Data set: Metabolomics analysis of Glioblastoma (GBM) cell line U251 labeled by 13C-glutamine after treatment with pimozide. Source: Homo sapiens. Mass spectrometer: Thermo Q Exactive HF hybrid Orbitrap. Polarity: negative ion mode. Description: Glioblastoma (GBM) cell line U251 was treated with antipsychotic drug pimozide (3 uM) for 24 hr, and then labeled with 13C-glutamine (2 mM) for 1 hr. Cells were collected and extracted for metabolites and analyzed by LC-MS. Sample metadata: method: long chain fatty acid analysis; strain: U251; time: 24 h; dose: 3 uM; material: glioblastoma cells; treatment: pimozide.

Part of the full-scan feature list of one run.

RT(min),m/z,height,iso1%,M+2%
12.50,461.328,6.0e5,34,6
12.50,622.373,1.4e5,-,-
12.51,475.344,1.8e5,41,-
12.51,626.315,1.4e5,61,-
12.51,650.402,1.2e5,-,-
12.51,532.303,1.1e5,-,-
12.51,518.289,8.1e4,-,-
12.51,544.353,8.0e4,-,-
12.52,479.277,4.7e5,-,-
12.52,551.383,3.5e5,29,-
12.52,476.279,2.9e5,-,-
12.52,636.386,2.4e5,32,-
12.52,398.328,1.9e5,-,-
12.52,494.361,1.8e5,-,-
12.52,692.432,9.5e4,-,-
12.52,358.973,8.6e4,-,-
12.52,453.263,8.4e4,-,-
12.52,666.214,7.8e4,32,-
12.52,624.227,2.6e5,47,-
12.52,697.355,1.5e5,-,-
12.52,694.432,9.6e4,-,-
12.52,437.268,9.4e4,-,-
12.52,576.321,8.8e4,-,-
12.53,356.281,1.9e5,26,-
12.53,508.332,1.8e5,-,-
12.53,563.261,8.0e4,-,-
12.53,647.321,4.8e5,32,-
12.53,527.308,2.8e5,-,-
12.53,345.244,2.3e5,29,-
12.53,456.243,2.2e5,33,-
12.53,595.199,1.9e5,-,-
12.53,637.337,1.3e5,-,-
12.53,545.289,1.6e5,-,-
12.53,480.279,1.1e5,-,-
12.54,341.281,8.5e4,-,-
12.54,629.332,7.7e4,-,-
12.54,498.261,9.2e4,-,-
12.54,462.522,8.1e4,-,-
12.54,299.260,3.9e5,22,-
12.54,359.300,1.5e5,-,-
12.54,692.431,9.1e4,-,-
12.55,642.214,1.4e5,54,-
12.55,607.216,9.2e4,-,-
12.55,358.239,4.7e5,26,-
12.55,577.187,3.2e5,40,-
12.55,370.145,1.8e5,20,-
12.55,367.286,1.7e5,-,-
12.55,564.205,1.4e5,-,-
12.56,606.214,2.0e5,-,-
12.56,255.088,1.4e5,22,-
12.56,448.336,1.1e5,-,-
12.56,263.202,9.8e4,-,-
12.56,434.320,9.1e4,-,-
12.56,691.656,7.8e4,-,-
12.57,433.317,3.5e5,-,-
12.57,447.333,3.1e5,-,-
12.57,564.295,1.5e5,-,-
12.57,299.015,8.2e4,-,-
12.57,478.300,2.8e5,-,-
12.57,534.357,2.2e5,-,-
12.57,666.309,2.1e5,-,-
12.57,323.144,1.8e5,-,-
12.57,662.367,1.7e5,-,-
12.57,438.199,1.1e5,-,-
12.58,275.201,3.3e5,-,-
12.58,676.381,2.7e5,38,-
12.58,638.405,9.3e4,-,-
12.58,367.001,8.1e4,-,-
12.58,584.350,1.2e5,-,-
12.58,249.186,8.6e4,-,-
12.58,228.991,7.7e4,-,-
12.59,520.305,3.0e5,32,-
12.59,403.307,2.9e5,15,-
12.59,602.328,5.9e5,22,-
12.59,264.992,9.1e4,-,-
12.59,349.012,8.2e4,-,-
12.59,417.322,2.3e5,-,-
12.60,551.280,9.1e4,-,-
12.60,650.441,1.1e5,-,-
12.60,436.253,1.2e5,-,-
12.60,532.301,2.6e5,-,-
12.60,550.276,2.4e5,-,-
12.61,564.241,1.9e5,-,-
12.61,467.323,1.0e5,-,-
12.61,212.658,8.5e4,-,-
12.62,565.243,8.1e4,-,-
12.62,579.202,7.9e4,-,-
12.62,307.195,3.7e5,-,-
12.62,546.319,1.3e5,-,-
12.62,363.231,9.3e4,-,-
12.62,615.318,1.5e5,-,-
12.62,377.273,1.3e5,-,-
12.63,597.306,4.0e5,-,-
12.63,391.289,1.2e5,-,-
12.63,370.260,1.6e5,-,-
12.63,235.002,9.6e4,-,-
12.63,313.239,1.0e5,-,-
12.64,397.259,7.7e4,-,-
12.64,225.186,1.2e5,-,-
12.64,356.281,9.7e4,-,-
12.65,556.305,1.7e5,31,-
12.65,369.284,2.0e5,23,-
12.65,547.287,1.6e5,-,-
12.65,494.326,1.3e5,-,-
12.65,634.371,1.1e5,-,-
12.66,492.346,8.9e4,-,-
12.66,372.160,1.8e5,25,-
12.66,468.207,1.0e5,-,-
12.66,563.380,5.4e5,-,-
12.67,410.291,1.6e5,-,-
12.67,390.162,1.0e5,-,-
12.67,415.323,2.9e5,28,-
12.68,494.289,2.1e5,-,-
12.68,564.383,1.8e5,-,-
12.68,403.307,1.8e5,34,-
12.69,417.322,1.6e5,-,-
12.69,547.283,1.7e5,-,-
12.69,321.244,1.8e5,-,-
12.70,506.325,5.9e5,29,6
12.70,700.250,3.1e5,38,-
12.70,539.318,1.7e5,-,-
12.70,412.253,1.2e5,-,-
12.70,283.228,1.1e5,-,-
12.71,407.263,1.3e5,36,-
12.71,445.317,9.6e4,-,-
12.71,718.431,8.3e4,-,-
12.71,431.301,1.3e5,-,-
12.71,666.436,1.3e5,-,-
12.71,680.417,1.0e5,-,-
12.71,668.312,1.6e5,-,-
12.71,298.247,2.3e5,-,-
12.72,538.315,5.6e5,-,-
12.72,582.378,5.4e5,-,-
12.72,681.326,5.3e5,33,-
12.72,509.348,8.7e4,46,-
12.72,667.309,4.7e5,-,-
12.72,579.390,2.8e5,37,-
12.72,435.211,2.1e5,25,-
12.72,373.260,5.7e5,23,-
12.72,652.421,2.0e5,41,-
12.72,597.396,1.2e5,21,-
12.72,583.383,1.8e5,24,-
12.74,503.374,5.0e5,-,-
12.74,490.361,1.5e5,-,-
12.74,489.358,3.7e5,-,-
12.74,504.378,1.7e5,29,-
12.74,692.418,1.4e5,-,-
12.74,591.378,8.5e4,-,-
12.75,629.425,1.3e5,-,-
12.75,644.395,8.1e4,58,-
12.75,628.420,4.1e5,-,-
12.75,642.437,2.5e5,35,-
12.75,610.403,7.7e4,-,-
12.76,376.253,8.6e4,-,-
12.76,219.176,8.9e4,-,-
12.78,550.315,2.9e5,31,-
12.78,312.255,5.8e5,-,-
12.78,295.228,2.9e5,-,-
12.78,407.263,1.5e5,26,-
12.78,228.205,8.4e4,-,-
12.79,447.333,2.9e5,34,-
12.79,227.202,4.7e5,-,-
12.79,433.317,3.6e5,26,-
12.79,313.258,1.1e5,-,-
12.79,434.292,8.7e4,-,-
12.80,690.441,9.2e4,43,-
12.80,321.244,9.0e4,-,-
12.80,598.315,3.8e5,-,-
12.80,269.212,1.7e5,-,-
12.80,392.281,8.6e4,-,-
12.80,313.275,8.1e4,-,-
12.80,411.243,4.3e5,-,-
12.80,478.330,4.2e5,28,-
12.81,323.259,2.4e5,-,-
12.81,733.417,1.0e5,-,-
12.81,241.218,7.7e4,-,-
12.81,717.520,8.3e4,34,-
12.81,398.328,4.4e5,31,-
12.81,519.369,1.0e5,-,-
12.81,505.352,8.7e4,-,-
12.81,391.288,8.4e4,-,-
12.82,412.344,2.8e5,29,-
12.82,305.212,1.7e5,23,-
12.82,370.260,1.1e5,-,-
12.82,747.433,1.1e5,-,-
12.82,363.231,9.2e4,-,-
12.82,620.397,1.6e5,32,-
12.83,370.992,1.5e5,-,-
12.83,634.411,9.4e4,-,-
12.83,579.465,1.1e5,41,-
12.84,429.286,8.8e4,-,-
12.84,380.130,9.9e4,40,-
12.84,561.311,9.6e4,-,-
12.84,505.143,9.0e4,-,-
12.85,486.359,9.7e4,-,-
12.85,256.179,1.4e5,-,-
12.85,257.222,4.0e5,-,-
12.85,503.412,2.1e5,40,16
12.85,372.989,2.0e5,-,-
12.85,695.565,1.5e5,55,-
12.85,319.190,3.4e5,18,-
12.85,297.208,3.1e5,23,-
12.85,358.973,3.0e5,15,70
12.85,333.205,2.4e5,18,-
12.85,356.976,2.0e5,-,-
12.85,374.986,1.4e5,-,-
12.85,491.367,1.0e5,-,-
12.85,644.395,8.2e4,-,-
12.86,494.326,2.4e5,30,-
12.86,259.229,1.3e5,-,-
12.87,421.317,5.8e5,27,-
12.87,435.333,4.8e5,30,-
12.87,560.307,2.4e5,-,-
12.87,312.968,8.4e4,-,-
12.88,407.263,3.0e5,-,-
12.88,625.338,2.4e5,-,-
12.88,580.400,1.6e5,-,-
12.89,543.463,1.0e5,34,-
12.89,354.151,1.2e5,34,-
12.90,558.322,1.0e5,-,-
12.90,339.217,1.2e5,-,-
12.90,353.233,8.5e4,-,-
12.90,414.323,1.2e5,-,-
12.90,325.275,1.2e5,16,-
12.90,375.277,9.4e4,18,-
12.91,361.260,8.7e4,-,-
12.91,428.338,8.7e4,-,-
12.91,596.394,4.8e5,36,-
12.92,626.342,7.9e4,-,-
12.93,492.345,3.2e5,30,-
12.93,477.359,1.8e5,33,-
12.93,491.374,1.4e5,26,-
12.94,239.202,3.0e5,18,-
12.94,706.432,2.0e5,-,-
12.94,408.266,8.3e4,-,-
12.94,375.254,4.4e5,25,-
12.95,298.247,2.7e5,-,-
12.95,418.296,1.0e5,-,-
12.96,285.244,1.1e5,-,-
12.96,429.286,2.0e5,26,-
12.96,301.218,8.6e4,-,-
12.97,341.270,1.6e5,-,-
12.97,481.401,2.1e5,-,-
12.97,303.197,1.1e5,-,-
12.98,490.331,3.7e5,-,-
12.98,622.409,7.9e4,-,-
12.98,707.435,7.9e4,-,-
12.98,491.334,1.1e5,-,-
12.99,674.344,1.0e5,-,-
12.99,673.339,2.8e5,-,-
12.99,269.212,1.7e5,-,-
13.00,419.301,1.2e5,28,-
13.01,255.176,2.9e5,-,-
13.01,428.339,9.2e4,-,-
13.01,447.275,1.7e5,29,-
13.01,461.289,9.6e4,-,-
13.02,532.341,4.6e5,34,7
13.02,460.307,2.1e5,-,-
13.04,556.342,2.2e5,34,-
13.04,455.269,2.1e5,-,-
13.04,239.202,4.3e5,17,-
13.04,341.214,8.4e4,-,-
13.04,360.268,1.4e5,-,-
13.05,367.297,2.3e5,22,-
13.05,596.298,3.6e5,-,-
13.06,404.953,8.5e4,-,-
13.07,449.328,3.4e5,28,-
13.07,392.934,3.2e5,14,82
13.07,346.929,2.0e5,-,-
13.07,411.323,1.7e5,28,-
13.07,344.932,1.1e5,-,-
13.07,413.291,1.1e5,28,-
13.07,387.281,9.5e4,-,-
13.07,275.202,1.9e5,-,-
13.07,523.388,1.7e5,-,-
13.07,399.276,1.5e5,27,-
13.07,645.398,1.5e5,-,-
13.07,396.928,1.1e5,-,-
13.07,462.205,7.8e4,-,-
13.07,510.321,4.5e5,29,-
13.07,390.937,1.7e5,-,-
13.07,348.925,1.6e5,-,-
13.08,509.370,2.6e5,26,-
13.08,644.395,3.6e5,-,-
13.08,658.410,2.1e5,37,-
13.09,301.218,2.0e5,23,-
13.09,295.228,2.4e5,21,-
13.09,537.379,9.8e4,37,-
13.10,419.301,2.2e5,23,-
13.10,423.275,3.6e5,27,-
13.10,437.292,2.8e5,23,-
13.10,219.176,2.7e5,-,-
13.10,433.317,1.8e5,27,-
13.10,523.365,9.8e4,-,-
13.11,296.260,3.6e5,21,-
13.11,369.277,1.2e5,-,-
13.12,389.266,2.6e5,23,-
13.12,362.247,2.5e5,22,32
13.12,678.438,9.5e4,46,-
13.12,440.263,8.9e4,-,-
13.12,416.302,8.7e4,-,-
13.13,473.349,9.4e4,34,-
13.13,387.295,2.6e5,32,7
13.13,459.333,1.1e5,-,-
13.13,544.376,7.9e4,-,-
13.14,255.197,3.8e5,14,-
13.14,338.209,2.6e5,-,-
13.14,366.237,1.1e5,-,-
13.14,773.391,1.4e5,-,-
13.14,360.268,1.3e5,26,22
13.14,431.317,1.3e5,-,-
13.14,552.500,1.3e5,50,-
13.14,588.327,1.1e5,-,-
13.14,393.233,8.7e4,-,-
13.14,521.385,9.7e4,45,-
13.15,532.341,5.9e5,30,-
13.15,365.234,4.6e5,-,-
13.15,400.307,4.2e5,26,-
13.15,285.244,3.2e5,21,-
13.15,377.193,1.4e5,-,-
13.15,491.278,9.4e4,-,-
13.15,637.337,4.6e5,34,-
13.15,478.330,2.9e5,28,-
13.15,403.282,1.7e5,-,-
13.15,376.263,1.6e5,32,-
13.15,356.130,1.5e5,-,-
13.15,477.261,1.2e5,-,-
13.15,450.263,1.1e5,-,-
13.15,529.294,1.1e5,-,-
13.15,389.148,8.2e4,-,-
13.15,437.246,2.0e5,-,-
13.15,696.439,1.3e5,-,-
13.15,477.393,2.8e5,33,-
13.15,629.480,2.3e5,53,-
13.15,527.277,3.2e5,31,-
13.15,571.353,9.9e4,-,-
13.15,578.346,9.7e4,-,-
13.15,501.268,8.9e4,-,-
13.15,245.103,8.5e4,-,-
13.15,323.188,8.2e4,-,-
13.15,349.275,7.9e4,-,-
13.16,196.026,1.4e5,-,-
13.16,391.208,1.2e5,-,-
13.16,223.020,1.0e5,-,-
13.16,558.312,8.4e4,-,-
13.16,568.495,8.1e4,-,-
13.16,606.378,7.9e4,-,-
13.16,425.327,2.2e5,32,-
13.16,509.289,1.7e5,-,-
13.16,403.164,1.3e5,-,-
13.16,241.218,1.2e5,-,-
13.16,444.276,1.1e5,-,-
13.16,273.207,5.5e5,19,-
13.16,327.127,2.6e5,31,-
13.16,438.270,1.7e5,-,-
13.16,296.192,1.4e5,-,-
13.16,418.296,1.3e5,-,-
13.16,476.279,1.1e5,-,-
13.16,311.169,1.1e5,-,-
13.16,235.228,9.5e4,-,-
13.16,505.294,9.3e4,-,-
13.16,685.358,7.8e4,-,-
13.16,233.222,2.9e5,-,-
13.16,499.294,2.2e5,26,-
13.16,559.305,1.6e5,-,-
13.16,479.278,1.6e5,-,-
13.16,435.252,1.1e5,-,-
13.17,432.314,1.1e5,-,-
13.17,661.338,8.5e4,-,-
13.17,625.338,1.6e5,-,-
13.17,501.393,9.5e4,-,-
13.18,211.001,8.4e4,-,-
13.18,419.338,8.9e4,-,-
13.18,570.320,1.4e5,-,-
13.18,405.323,9.7e4,-,-
13.18,479.411,2.6e5,35,-
13.19,414.323,3.4e5,27,-
13.19,388.306,9.5e4,-,-
13.19,716.453,7.7e4,32,-
13.19,587.346,8.4e4,-,-
13.19,428.338,2.5e5,28,-
13.19,520.341,1.1e5,-,-
13.19,396.313,2.0e5,-,-
13.19,410.328,1.3e5,26,-
13.19,490.331,1.1e5,23,-
13.19,692.326,8.0e4,-,-
13.19,433.318,7.7e4,-,-
13.20,552.321,1.3e5,-,-
13.20,248.080,8.3e4,-,-
13.20,635.414,3.7e5,25,-
13.20,525.392,2.5e5,-,-
13.20,257.222,1.0e5,-,-
13.20,419.301,9.8e4,-,-
13.20,647.321,1.4e5,-,-
13.21,605.479,1.4e5,44,-
13.21,401.192,1.1e5,-,-
13.21,526.396,1.0e5,-,-
13.21,257.005,7.7e4,-,-
13.21,380.129,1.3e5,-,-
13.21,255.216,2.4e5,-,-
